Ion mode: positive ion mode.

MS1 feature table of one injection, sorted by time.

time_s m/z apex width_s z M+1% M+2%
334 139.986 8.5e0 7 - - -
334 100.509 9.1e0 4 - - -
335 241.885 6.7e0 4 - - -
336 169.979 1.8e1 4 - - -
336 112.955 1.2e1 6 - - -
336 743.237 1.1e1 5 - - -
337 805.293 6.1e0 3 - - -
338 158.003 2.1e1 8 - - -
338 159.969 1.4e1 5 - - -
339 331.076 8.1e0 5 - - -
339 452.198 6.1e0 4 - - -
339 551.136 2.0e1 3 - - -
340 154.977 9.1e0 4 - - -
340 137.986 8.8e0 5 - - -
341 739.190 4.0e1 3 - - -
341 568.185 3.2e1 4 - - -
341 110.018 2.2e1 7 - - -
341 149.952 9.6e0 4 - - -
341 793.284 6.5e0 4 - - -
341 713.290 5.1e0 6 - - -
342 493.132 3.6e1 5 - - -
342 741.192 2.2e1 6 - - -
342 692.218 3.3e1 3 - - -
342 115.966 1.4e1 14 - - -
342 688.232 1.0e1 3 - - -
343 742.140 1.2e1 5 - - -
343 789.135 1.0e1 3 - - -
344 285.176 2.4e1 6 - - -
344 680.196 1.0e1 4 - - -
345 102.015 1.1e1 10 - - -
345 145.929 9.1e0 6 - - -
345 141.962 4.4e1 15 - - -
346 114.971 1.4e1 5 - - -
346 456.246 1.2e1 2 - - -
346 102.125 4.8e0 4 - - -
347 659.155 2.0e1 4 - - -
347 110.015 1.5e1 4 - - -
347 236.941 7.1e0 4 - - -
348 111.521 8.1e0 9 - - -
349 112.017 2.2e1 8 - - -
349 169.975 1.3e1 2 - - -
349 117.940 7.9e0 3 - - -
350 493.132 1.4e1 3 - - -
350 110.020 1.4e1 4 - - -
350 745.219 7.1e0 5 - - -
351 219.104 3.3e1 3 - - -
351 130.008 9.1e0 3 - - -
351 1310.360 6.1e0 3 - - -
351 112.950 6.2e0 6 - - -
353 121.031 2.5e1 4 - - -
354 235.979 1.4e1 4 - - -
354 831.220 1.9e1 5 - - -
354 690.209 1.4e1 3 - - -
354 100.510 1.3e1 15 - - -
355 775.226 2.2e1 3 - - -
355 145.937 1.6e1 5 - - -
356 100.507 1.2e1 5 - - -
356 358.139 4.2e1 3 - - -
356 689.205 3.4e1 4 - - -
357 112.016 3.0e1 12 - - -
358 659.215 1.0e1 4 - - -
359 688.192 1.2e1 4 - - -
359 111.522 9.8e0 3 - - -
359 139.033 5.1e0 4 - - -
360 282.060 2.8e1 3 - - -
360 112.961 1.3e1 4 - - -
360 212.143 1.2e1 4 - - -
360 130.005 8.9e0 4 - - -
360 158.005 1.8e1 5 - - -
362 141.959 3.6e1 5 - - -
362 470.130 1.3e1 4 - - -
362 102.012 7.8e0 3 - - -
362 631.171 3.5e1 3 - - -
362 143.956 1.4e1 3 - - -
362 130.011 8.1e0 5 - - -
363 236.943 1.4e1 5 - - -
363 114.972 1.2e1 7 - - -
363 169.982 1.7e1 7 - - -
364 187.965 4.1e0 3 - - -
364 141.964 4.0e1 13 - - -
364 154.984 8.9e0 5 - - -
365 761.200 1.3e1 4 - - -
365 100.510 1.8e1 6 - - -
365 115.965 1.5e1 10 - - -
365 401.145 8.1e0 4 - - -
365 528.157 8.1e0 4 - - -
365 199.987 5.1e0 6 - - -
366 527.161 2.3e1 4 - - -
366 186.959 4.0e1 19 - - -
366 672.211 1.6e1 4 - - -
366 515.132 6.4e0 6 - - -
367 111.984 3.1e1 10 - - -
367 131.969 5.2e0 5 - - -
368 171.995 1.5e1 4 - - -
368 139.989 1.2e1 8 - - -
368 112.516 6.1e0 3 - - -
368 211.137 2.4e1 5 - - -
369 141.960 4.1e1 7 - - -
369 112.961 1.2e1 8 - - -
369 570.336 1.4e1 6 - - -
369 117.932 8.2e0 4 - - -
369 100.016 4.1e0 4 - - -
370 154.990 1.1e1 4 - - -
371 149.959 8.1e0 4 - - -
371 112.016 3.1e1 6 - - -
371 110.019 1.8e1 6 - - -
372 659.190 1.5e1 4 - - -
372 158.006 2.0e1 11 - - -
373 149.952 9.1e0 6 - - -
375 115.075 9.5e0 4 - - -
375 699.225 6.1e0 4 - - -
376 156.964 1.6e1 5 - - -
376 111.521 1.0e1 7 - - -
376 102.013 9.1e0 4 - - -
376 258.888 8.1e0 4 - - -
377 145.932 1.3e1 3 - - -
377 137.134 5.1e0 3 - - -
378 179.146 3.7e1 4 - - -
378 399.203 2.8e1 5 - - -
378 139.992 1.3e1 5 - - -
378 126.954 1.0e1 3 - - -
379 130.008 1.2e1 7 - - -
379 102.009 7.1e0 5 - - -
379 102.033 5.1e0 7 - - -
381 475.128 1.4e1 4 - - -
381 669.180 2.8e1 5 - - -
381 117.968 4.4e0 5 - - -
382 112.516 5.1e0 4 - - -
382 113.015 5.1e0 10 - - -
383 141.959 4.1e1 6 - - -
383 112.959 1.1e1 10 - - -
383 775.243 5.1e0 5 - - -
383 797.272 3.5e1 3 - - -
384 778.225 3.0e1 4 - - -
384 556.151 2.2e1 4 - - -
384 177.052 1.6e1 3 - - -
384 177.057 1.7e1 3 - - -
384 139.988 1.3e1 4 - - -
384 879.186 4.1e0 5 - - -
386 143.966 1.0e1 8 - - -
386 199.985 7.1e0 6 - - -
386 187.966 4.1e0 5 - - -
386 102.010 8.1e0 4 - - -
387 169.980 1.7e1 15 - - -
388 166.093 7.1e0 2 - - -
388 159.967 1.6e1 7 - - -
389 236.952 6.1e0 6 - - -
390 184.986 1.3e1 4 - - -
390 847.252 5.1e0 4 - - -
390 110.019 2.3e1 23 - - -
390 130.006 1.0e1 5 - - -
390 113.060 5.1e0 3 - - -
391 114.973 1.3e1 11 - - -
392 112.963 1.3e1 6 - - -
393 699.175 1.2e1 4 - - -
393 102.026 7.1e0 4 - - -
393 112.519 7.1e0 2 - - -
393 171.158 4.1e0 9 - - -
394 145.956 6.1e0 3 - - -
395 112.958 1.3e1 7 - - -
395 186.959 4.5e1 8 - - -
396 143.955 1.2e1 5 - - -
397 241.891 1.2e1 5 - - -
399 126.956 6.1e0 9 - - -
399 111.982 2.6e1 5 - - -
401 159.964 1.7e1 4 - - -
401 158.006 1.7e1 6 - - -
401 115.965 1.4e1 5 - - -
401 141.962 3.9e1 11 - - -
402 100.010 7.1e0 8 - - -
403 110.020 1.8e1 9 - - -
403 182.991 9.1e0 4 - - -
403 149.953 7.1e0 5 - - -
403 112.960 1.4e1 3 - - -
404 141.958 3.4e1 3 - - -
405 145.934 1.5e1 7 - - -
406 112.016 3.4e1 32 - - -
406 126.958 7.1e0 10 - - -
406 182.981 1.6e1 4 - - -
407 141.959 4.2e1 10 - - -
407 111.518 1.3e1 9 - - -
407 112.517 8.1e0 8 - - -
407 838.296 5.1e0 5 - - -
407 100.508 1.9e1 15 - - -
407 102.091 5.1e0 9 - - -
408 140.991 6.9e0 5 - - -
408 184.998 5.3e0 7 - - -
409 102.015 1.0e1 10 - - -
409 159.966 1.6e1 7 - - -
409 114.972 1.5e1 7 - - -
409 156.964 1.1e1 13 - - -
410 176.967 5.1e0 3 - - -
410 236.936 1.1e1 3 - - -
411 131.972 6.1e0 6 - - -
412 102.125 4.1e0 6 - - -
414 258.891 9.1e0 4 - - -
414 171.996 1.7e1 10 - - -
415 154.991 1.8e1 3 - - -
415 126.953 4.1e0 3 - - -
416 285.173 1.7e1 3 - - -
416 415.182 4.1e0 4 - - -
417 143.963 1.3e1 4 - - -
417 113.014 6.1e0 3 - - -
417 153.124 4.1e0 4 - - -
418 112.515 6.1e0 8 - - -
418 112.018 3.2e1 16 - - -
418 631.149 1.6e1 4 - - -
418 869.257 9.1e0 5 - - -
418 371.206 5.1e0 5 - - -
419 110.018 2.4e1 21 - - -
419 139.987 1.5e1 7 - - -
419 143.957 1.2e1 4 - - -
419 110.517 4.1e0 5 - - -
420 557.158 2.9e1 5 - - -
420 497.141 3.2e1 4 - - -
420 117.935 9.0e0 5 - - -
421 112.958 1.4e1 15 - - -
421 129.948 5.1e0 7 - - -
421 184.982 1.7e1 4 - - -
421 165.996 6.1e0 5 - - -
422 100.511 2.3e1 9 - - -
422 111.988 2.2e1 4 - - -
422 839.258 1.0e1 4 - - -
422 113.011 8.1e0 6 - - -
423 330.075 2.3e1 2 - - -
423 113.020 6.1e0 4 - - -
423 112.964 1.1e1 6 - - -
425 112.014 3.5e1 5 - - -
425 154.996 1.4e1 4 - - -
425 140.995 9.6e0 3 - - -
426 111.983 2.8e1 11 - - -
427 102.021 7.8e0 4 - - -
427 115.966 1.3e1 3 - - -
427 111.518 1.1e1 3 - - -
428 307.089 4.1e1 6 - - -
428 267.072 3.9e1 3 - - -
428 177.128 3.6e1 5 - - -
428 196.145 3.0e1 4 - - -
428 133.106 2.5e1 3 - - -
428 621.438 2.4e1 5 - - -
428 706.371 1.3e1 5 - - -
428 258.194 1.3e1 2 - - -
428 107.087 1.2e1 6 - - -
428 155.106 5.1e0 4 - - -
428 159.119 3.8e1 5 - - -
428 708.377 3.2e1 4 - - -
428 235.174 3.2e1 4 - - -
428 1092.516 2.9e1 3 - - -
428 135.120 2.5e1 3 - - -
428 692.357 2.4e1 5 1 62 -
428 382.154 1.8e1 3 - - -
429 167.142 1.7e1 4 - - -
429 121.103 1.1e1 3 - - -
429 346.261 3.3e1 4 - - -
430 388.141 8.1e0 3 - - -
430 163.044 1.5e1 4 - - -
431 557.175 2.7e1 4 - - -
431 171.990 1.4e1 3 - - -
432 497.150 3.1e1 7 - - -
432 112.016 3.7e1 9 - - -
432 130.007 1.3e1 6 - - -
432 139.990 1.3e1 5 - - -
433 110.017 2.1e1 8 - - -
433 171.995 1.9e1 5 - - -
434 115.964 1.6e1 18 - - -
434 137.988 7.1e0 4 - - -
434 110.518 5.1e0 6 - - -
434 498.140 9.1e0 3 - - -
435 662.311 5.1e0 6 - - -
436 158.001 1.9e1 13 - - -
436 156.962 1.6e1 4 - - -
437 112.520 6.1e0 2 - - -
438 209.123 7.7e0 4 - - -
438 140.995 6.1e0 3 - - -
438 169.979 1.6e1 7 - - -
438 102.017 6.7e0 7 - - -
438 171.155 4.1e0 4 - - -
439 110.020 2.3e1 13 - - -
439 154.989 1.9e1 9 - - -
439 167.989 4.1e0 4 - - -
439 125.985 4.1e0 5 - - -
440 158.007 1.8e1 24 - - -
440 100.507 1.4e1 4 - - -
440 485.307 5.1e0 3 - - -
441 145.930 1.5e1 4 - - -
442 111.981 2.0e1 2 - - -
442 154.993 1.4e1 4 - - -
442 396.222 1.1e1 4 - - -
442 303.890 7.1e0 5 - - -
442 117.968 5.2e0 9 - - -
443 432.104 5.6e0 4 - - -
443 645.292 5.1e0 4 - - -
444 112.516 9.0e0 3 - - -
444 184.994 1.0e1 4 - - -
444 140.997 6.1e0 4 - - -
444 331.072 4.1e0 5 - - -
446 111.985 2.7e1 3 - - -
446 169.981 1.5e1 7 - - -
446 110.522 6.1e0 6 - - -
447 433.114 4.1e0 3 - - -
448 126.958 8.1e0 7 - - -
448 112.959 1.9e1 8 - - -
448 111.520 1.0e1 6 - - -
448 117.958 1.0e1 6 - - -
449 184.986 1.7e1 6 - - -
449 153.987 4.1e0 3 - - -
450 141.964 4.4e1 14 - - -
450 211.131 1.8e1 4 - - -
450 238.066 2.6e1 6 - - -
451 115.968 1.8e1 5 - - -
451 123.113 8.1e0 4 - - -
451 102.125 5.1e0 3 - - -
451 112.018 3.7e1 20 - - -
451 251.129 1.0e1 5 - - -
451 241.885 9.1e0 3 - - -
452 236.949 6.1e0 4 - - -
453 253.075 2.0e1 5 - - -
453 150.134 1.0e1 4 - - -
453 362.288 3.9e1 7 - - -
453 1102.553 1.3e1 4 - - -
453 425.194 1.2e1 3 - - -
453 123.117 1.1e1 3 - - -
453 107.085 1.0e1 9 - - -
453 111.083 7.1e0 3 - - -
453 679.218 7.1e0 2 - - -
454 376.305 3.9e1 4 - - -
454 613.305 3.6e1 4 - - -
454 713.410 2.4e1 2 - - -
454 1098.556 2.0e1 3 - - -
454 356.050 1.1e1 3 - - -
454 133.104 2.5e1 11 - - -
455 167.143 2.3e1 4 - - -
455 151.114 1.3e1 8 - - -
455 154.992 9.2e0 2 - - -
455 169.981 1.3e1 4 - - -
456 484.100 4.1e0 6 - - -
456 388.178 1.1e1 6 - - -
456 325.109 9.1e0 4 - - -
457 241.881 9.1e0 4 - - -
457 187.957 5.1e0 4 - - -
458 348.278 2.0e1 4 - - -
458 111.080 5.1e0 4 - - -
459 488.233 8.1e0 5 - - -
459 770.361 5.1e0 5 - - -
459 603.320 2.7e1 3 - - -
459 602.320 2.3e1 4 - - -
459 113.017 7.4e0 9 - - -
460 135.119 3.6e1 5 - - -
460 268.081 3.1e1 8 - - -
460 309.106 2.3e1 5 - - -
460 270.089 2.2e1 4 - - -
460 310.108 1.8e1 8 - - -
460 107.089 8.1e0 6 - - -
460 114.971 7.1e0 6 - - -
460 119.088 2.9e1 7 - - -
460 239.065 1.8e1 3 - - -
460 467.278 1.6e1 2 - - -
460 137.096 9.1e0 2 - - -
461 121.102 1.6e1 8 - - -
461 485.240 4.1e1 4 1 40 -
461 112.517 9.1e0 7 - - -
462 297.103 1.2e1 7 - - -
463 167.141 7.1e0 4 - - -
464 110.020 2.9e1 15 - - -
464 182.984 1.3e1 4 - - -
465 171.996 1.6e1 7 - - -
465 310.086 8.1e0 5 - - -
465 171.153 6.1e0 5 - - -
466 111.520 1.1e1 4 - - -
466 100.009 7.1e0 4 - - -
466 138.971 7.1e0 6 - - -
466 139.986 1.4e1 4 - - -
466 391.285 4.1e0 5 - - -
467 159.966 1.7e1 9 - - -
469 208.944 7.1e0 5 - - -
469 139.990 1.8e1 6 - - -
470 101.505 4.1e0 5 - - -
470 159.961 1.8e1 3 - - -
470 111.523 1.0e1 3 - - -
471 552.328 1.6e1 3 - - -
471 303.880 7.1e0 5 - - -
471 169.978 2.3e1 6 - - -
472 102.017 1.5e1 15 - - -
472 161.137 4.3e0 2 - - -
472 241.886 1.9e1 10 - - -
472 100.507 1.8e1 4 - - -
473 159.966 1.5e1 3 - - -
473 172.000 1.8e1 4 - - -
474 182.983 1.8e1 3 - - -
474 111.523 1.1e1 6 - - -
474 143.960 1.9e1 5 - - -
475 147.968 5.1e0 4 - - -
475 117.935 1.0e1 5 - - -
475 223.994 4.1e0 3 - - -
476 139.986 1.6e1 6 - - -
477 114.971 1.3e1 3 - - -
477 130.013 9.3e0 6 - - -
477 199.989 7.1e0 7 - - -
477 112.963 1.5e1 4 - - -
477 113.016 1.1e1 7 - - -
